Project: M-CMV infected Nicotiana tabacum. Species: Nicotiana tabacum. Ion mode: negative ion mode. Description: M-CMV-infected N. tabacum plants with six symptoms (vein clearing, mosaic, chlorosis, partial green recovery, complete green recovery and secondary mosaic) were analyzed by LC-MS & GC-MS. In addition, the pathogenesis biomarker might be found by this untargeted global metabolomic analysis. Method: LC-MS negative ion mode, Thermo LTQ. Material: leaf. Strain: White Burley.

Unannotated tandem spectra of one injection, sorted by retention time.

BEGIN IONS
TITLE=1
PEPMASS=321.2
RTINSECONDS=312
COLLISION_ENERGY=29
165.1 69
263.1 64
277.1 185
285.3 40
303.1 999
END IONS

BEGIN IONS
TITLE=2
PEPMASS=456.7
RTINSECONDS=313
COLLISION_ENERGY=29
285.1 614
307.2 347
314.2 371
320.9 362
327.5 383
369.2 455
413.0 999
425.4 420
426.9 373
437.5 679
END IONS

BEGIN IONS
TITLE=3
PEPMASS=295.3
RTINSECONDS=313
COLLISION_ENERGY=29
171.0 828
172.0 76
179.1 43
185.1 31
251.2 42
276.7 64
277.3 999
278.2 160
295.3 51
END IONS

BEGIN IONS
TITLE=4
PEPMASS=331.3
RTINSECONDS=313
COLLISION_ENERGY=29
313.2 999
314.2 227
331.3 275
END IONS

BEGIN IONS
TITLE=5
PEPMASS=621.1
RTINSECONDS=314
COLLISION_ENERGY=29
477.2 40
519.0 49
537.0 999
551.2 157
561.1 87
579.0 180
END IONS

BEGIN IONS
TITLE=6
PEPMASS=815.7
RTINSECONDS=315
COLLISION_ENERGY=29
537.4 878
538.3 196
559.3 999
560.4 238
END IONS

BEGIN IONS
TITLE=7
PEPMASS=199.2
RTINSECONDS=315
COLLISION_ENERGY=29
180.9 36
183.1 7
199.1 999
END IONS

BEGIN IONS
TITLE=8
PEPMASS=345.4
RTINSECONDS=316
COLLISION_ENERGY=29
313.4 999
314.3 180
331.4 279
332.4 70
END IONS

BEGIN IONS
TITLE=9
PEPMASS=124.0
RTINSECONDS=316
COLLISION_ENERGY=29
59.9 54
61.7 222
77.9 14
78.9 13
79.8 125
90.6 245
92.0 10
104.1 37
105.0 51
123.8 999
END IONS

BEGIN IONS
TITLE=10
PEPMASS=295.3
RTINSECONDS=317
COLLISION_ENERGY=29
124.9 119
138.9 129
151.0 247
155.0 474
171.0 239
185.0 127
251.1 999
252.2 173
277.2 715
278.2 126
END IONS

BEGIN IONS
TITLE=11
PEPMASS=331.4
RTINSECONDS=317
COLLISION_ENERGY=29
313.4 999
314.3 222
331.3 269
END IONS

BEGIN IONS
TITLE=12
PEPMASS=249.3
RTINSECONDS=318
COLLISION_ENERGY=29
136.8 43
151.1 61
205.1 999
206.1 149
229.2 32
231.2 194
247.2 114
249.1 64
END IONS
